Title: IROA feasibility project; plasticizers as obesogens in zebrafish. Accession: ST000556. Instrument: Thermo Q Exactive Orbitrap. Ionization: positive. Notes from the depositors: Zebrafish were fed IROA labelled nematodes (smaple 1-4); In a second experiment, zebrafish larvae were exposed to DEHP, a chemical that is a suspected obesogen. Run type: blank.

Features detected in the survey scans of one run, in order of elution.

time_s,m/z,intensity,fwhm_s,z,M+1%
934,628.193,2.3e4,6,-,-
934,159.067,1.9e4,19,-,-
934,88.076,1.2e5,5,1,6
934,85.076,7.5e4,1,-,-
934,84.058,4.6e4,13,-,-
935,135.080,7.8e4,3,-,-
935,311.255,3.4e4,3,-,-
935,286.309,4.8e4,6,1,21
935,119.086,3.6e4,3,-,-
935,289.273,3.5e4,3,-,-
935,90.507,3.3e4,5,-,-
935,306.299,2.6e4,3,-,-
936,371.314,5.0e4,7,-,-
936,433.991,4.3e4,8,-,-
936,926.272,3.5e4,16,-,-
936,269.246,2.6e4,34,-,-
936,101.044,1.6e4,19,-,-
936,377.230,1.9e4,4,-,-
936,686.198,1.9e4,11,1,54
937,328.319,3.5e4,2,-,-
937,311.294,1.0e5,3,1,22
937,333.276,3.6e4,3,-,-
937,393.296,2.6e4,7,-,-
937,399.214,2.2e4,4,-,-
938,924.270,5.1e4,18,1,88
938,90.976,1.1e5,413,-,-
938,476.327,3.1e4,8,-,-
938,299.257,1.7e4,4,-,-
938,434.467,4.4e4,8,1,29
938,199.205,2.6e4,9,-,-
939,138.066,3.3e4,50,-,-
939,85.076,9.7e4,1,-,-
939,459.299,2.7e4,8,-,-
939,112.087,2.4e4,23,-,-
939,760.583,1.9e4,2,-,-
940,81.521,3.5e4,7,-,-
940,355.069,2.8e4,4,-,-
940,80.948,7.8e4,48,-,-
940,447.117,1.9e4,3,-,-
941,537.148,8.0e4,3,-,-
941,190.071,6.1e4,3,-,-
941,149.044,4.1e4,3,-,-
941,562.127,3.7e4,3,1,49
941,83.041,3.5e4,14,-,-
941,218.919,1.8e4,69,-,-
941,519.140,1.4e5,3,-,-
941,520.140,7.8e4,3,-,-
941,521.138,5.8e4,3,1,34
941,538.146,4.9e4,3,1,54
941,167.055,4.6e4,3,-,-
941,297.080,4.4e4,4,1,26
941,568.188,3.8e4,3,-,-
941,113.071,3.6e4,4,-,-
941,582.209,3.3e4,3,1,45
941,446.120,2.6e4,12,-,-
941,387.130,2.6e4,4,1,18
941,102.535,2.5e4,5,-,-
941,569.191,2.4e4,3,-,-
941,123.080,2.4e4,3,-,-
941,73.044,1.8e4,5,-,-
941,225.060,1.8e4,3,-,-
941,375.095,1.7e4,3,-,-
941,224.062,2.9e4,3,-,-
942,98.071,3.0e4,67,-,-
942,128.082,1.7e4,16,-,-
942,88.076,1.2e5,8,-,-
942,81.520,3.4e4,1,-,-
942,90.507,2.6e4,3,-,-
942,83.081,2.6e4,4,-,-
943,102.535,2.8e4,3,-,-
943,307.189,1.7e4,3,-,-
943,721.572,2.7e4,43,-,-
943,101.098,1.7e4,19,-,-
944,84.058,5.6e4,4,-,-
944,410.229,1.8e4,49,-,-
944,126.078,2.4e4,6,-,-
944,768.592,4.3e4,37,-,-
944,420.330,2.4e4,2,-,-
944,927.263,2.3e4,13,-,-
944,438.234,1.7e4,40,-,-
944,84.057,6.8e4,1,-,-
944,684.196,3.1e4,3,-,-
944,429.261,2.6e4,1,-,-
944,352.339,2.1e4,9,-,-
944,88.076,1.2e5,3,-,-
945,235.205,6.7e4,3,-,-
945,389.266,3.7e4,9,-,-
945,223.884,2.0e4,5,-,-
945,71.085,1.2e5,2,-,-
945,141.102,3.5e4,34,-,-
945,769.592,2.3e4,3,-,-
945,213.159,2.2e4,4,-,-
945,241.891,5.2e4,2,-,-
945,85.076,8.9e4,1,-,-
945,810.598,3.5e4,3,-,-
945,102.535,3.3e4,2,-,-
945,788.618,2.7e4,2,-,-
945,353.218,2.6e4,176,-,-
946,90.977,1.2e5,10,-,-
946,242.649,2.9e4,1,-,-
